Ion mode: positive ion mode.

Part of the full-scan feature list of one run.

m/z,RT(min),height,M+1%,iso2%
668.338,3.75,1.2e1,-,-
158.005,3.75,1.5e1,-,-
169.971,3.75,1.1e1,-,-
744.191,3.76,1.5e1,-,-
596.159,3.77,5.6e1,-,-
114.968,3.77,1.0e1,-,-
636.059,3.79,1.9e1,-,-
1212.189,3.80,1.7e1,-,-
676.097,3.80,1.5e1,-,-
1163.295,3.81,7.5e1,-,-
607.593,3.81,6.9e1,117,-
680.063,3.81,6.6e1,-,-
1795.348,3.81,5.7e1,41,-
318.032,3.81,2.4e1,-,-
338.542,3.81,2.3e1,-,-
675.076,3.81,2.3e1,-,-
633.035,3.82,1.5e1,-,-
728.216,3.84,2.5e1,-,-
411.163,3.85,1.4e1,-,-
621.075,3.85,1.1e1,-,-
634.056,3.86,7.2e1,-,-
461.109,3.86,1.5e1,-,-
318.522,3.86,1.3e1,-,-
635.057,3.86,6.6e1,-,-
584.585,3.86,3.4e1,-,-
636.085,3.86,1.9e1,-,-
1199.211,3.87,4.4e1,-,-
246.188,3.87,2.6e1,-,-
1147.310,3.87,2.2e1,-,-
422.158,3.88,7.4e1,-,-
619.081,3.88,4.3e1,-,-
1129.286,3.89,5.2e1,-,-
723.086,3.91,2.9e1,-,-
1229.205,3.91,2.2e1,-,-
177.050,3.91,1.9e1,-,-
209.151,3.92,7.0e1,-,-
667.092,3.93,3.8e1,-,-
1243.291,3.93,3.3e1,-,-
788.182,3.95,2.1e1,-,-
401.155,3.95,1.1e1,-,-
